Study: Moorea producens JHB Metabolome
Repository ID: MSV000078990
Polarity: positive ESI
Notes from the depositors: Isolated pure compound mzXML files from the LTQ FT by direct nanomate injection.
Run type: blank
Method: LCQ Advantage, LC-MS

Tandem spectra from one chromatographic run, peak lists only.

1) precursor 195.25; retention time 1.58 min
other peaks (below 25%): [163.045 / 176.164 / 181.023]
main peaks (above 25% of base peak): [138.011 / 139.003]

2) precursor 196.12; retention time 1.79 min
other peaks (below 25%): [139.151 / 139.842 / 151.005]
main peaks (above 25% of base peak): [138.126]

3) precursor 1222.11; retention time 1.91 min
other peaks (below 25%): [443.008 / 462.058 / 778.009 / 857.833 / 863.789 / 878.911 / 889.920 / 978.287 / 979.077 / 989.933]
main peaks (above 25% of base peak): [878.163 / 1089.961 / 1090.871]

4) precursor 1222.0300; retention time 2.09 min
other peaks (below 25%): [521.608 / 745.746 / 767.185 / 857.614 / 865.788 / 878.076 / 971.232 / 977.632 / 991.214]
main peaks (above 25% of base peak): [554.961 / 889.848 / 978.947 / 990.026 / 1089.975]

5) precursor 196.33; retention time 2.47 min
other peaks (below 25%): [109.899 / 110.994 / 134.825 / 138.946 / 151.071 / 163.052]
main peaks (above 25% of base peak): [138.071]

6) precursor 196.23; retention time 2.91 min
other peaks (below 25%): [110.040 / 140.002 / 180.932]
main peaks (above 25% of base peak): [138.049 / 138.939]

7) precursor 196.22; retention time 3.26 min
other peaks (below 25%): [109.864 / 138.987 / 151.115]
main peaks (above 25% of base peak): [138.061]

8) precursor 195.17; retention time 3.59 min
other peaks (below 25%): [138.896 / 180.817]
main peaks (above 25% of base peak): [138.033]

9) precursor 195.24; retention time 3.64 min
other peaks (below 25%): [151.000 / 181.100]
main peaks (above 25% of base peak): [137.931]

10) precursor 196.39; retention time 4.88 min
other peaks (below 25%): [152.086 / 178.842]
main peaks (above 25% of base peak): [138.084 / 138.960]

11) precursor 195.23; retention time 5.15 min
other peaks (below 25%): [110.077]
main peaks (above 25% of base peak): [138.028]

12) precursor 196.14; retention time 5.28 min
other peaks (below 25%): [138.893 / 151.069]
main peaks (above 25% of base peak): [137.993]
